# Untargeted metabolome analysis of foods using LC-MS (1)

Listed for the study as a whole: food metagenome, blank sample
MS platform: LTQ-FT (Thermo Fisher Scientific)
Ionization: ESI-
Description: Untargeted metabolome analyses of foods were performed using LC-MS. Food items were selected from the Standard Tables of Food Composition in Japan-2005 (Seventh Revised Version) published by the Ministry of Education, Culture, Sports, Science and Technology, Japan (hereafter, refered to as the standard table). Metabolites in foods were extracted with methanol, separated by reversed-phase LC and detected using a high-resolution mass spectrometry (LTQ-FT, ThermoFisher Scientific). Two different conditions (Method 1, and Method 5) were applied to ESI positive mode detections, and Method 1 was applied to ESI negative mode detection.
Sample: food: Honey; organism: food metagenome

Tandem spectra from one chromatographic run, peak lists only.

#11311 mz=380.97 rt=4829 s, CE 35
S [20-100%]: m/z 119.01,169.05,230.99,335.08,337.25,362.17,363.31,381.09
M [5-20%]: m/z 160.93,200.16,259.07,270.33,291.29,318.79,319.47,323.31,345.04,346.19

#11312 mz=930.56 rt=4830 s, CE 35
S [20-100%]: m/z 592.26,599.67,732.24,793.06,810.70,820.42,828.19,847.62,850.26,885.80,911.93

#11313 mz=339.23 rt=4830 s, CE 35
S [20-100%]: m/z 183.01,321.34,323.32
M [5-20%]: m/z 183.97,275.32,277.14,295.29
W [0-5%]: m/z 170.02,178.99,197.13,239.11,243.50,293.12,311.31,339.30

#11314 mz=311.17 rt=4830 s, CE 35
S [20-100%]: m/z 183.09,293.27
M [5-20%]: m/z 170.08,183.98,197.16,198.04,239.06,247.42,249.22,265.30,267.30,292.67,311.27
W [0-5%]: m/z 211.98,221.01,240.06,253.18,271.46

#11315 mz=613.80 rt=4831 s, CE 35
S [20-100%]: m/z 271.39,334.84,395.42,452.65,506.99,553.37,555.22,556.46,564.73,567.96,569.34,575.57,585.34,593.09,595.59,596.27,599.41,604.20

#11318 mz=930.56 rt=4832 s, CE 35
S [20-100%]: m/z 588.10,636.07,667.94,700.06,898.12,930.57
M [5-20%]: m/z 518.20

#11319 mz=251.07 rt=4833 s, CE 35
S [20-100%]: m/z 110.91,207.22,209.17,224.21,233.10,251.09
M [5-20%]: m/z 96.92,101.07,112.97,124.07,125.05,160.97,178.78,182.98,189.16,208.14,222.44,223.19

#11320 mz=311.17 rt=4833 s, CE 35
S [20-100%]: m/z 183.01,267.29,293.27,311.22
M [5-20%]: m/z 183.94,185.19,197.13,198.04,249.25,253.09
W [0-5%]: m/z 124.99,170.05,212.27,224.98,239.23,240.22,247.05,283.29

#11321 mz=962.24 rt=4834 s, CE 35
S [20-100%]: m/z 598.56,675.67,917.66,925.94,943.60
M [5-20%]: m/z 744.43

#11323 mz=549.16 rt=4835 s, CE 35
S [20-100%]: m/z 503.23
M [5-20%]: m/z 469.63,476.16,504.47,507.04
W [0-5%]: m/z 296.16,306.55,379.60,440.19,473.28,484.95,487.45,488.20,491.32,511.42,521.12,531.30,534.75

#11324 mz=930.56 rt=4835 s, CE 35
S [20-100%]: m/z 395.80,698.12,706.04,757.68,852.30,913.33

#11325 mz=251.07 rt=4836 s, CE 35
S [20-100%]: m/z 88.92,100.86,178.99,207.27,209.22,223.06,233.12,251.09
M [5-20%]: m/z 96.87,113.12,119.07,136.97,161.06,191.10,193.95,205.08,208.61,221.06
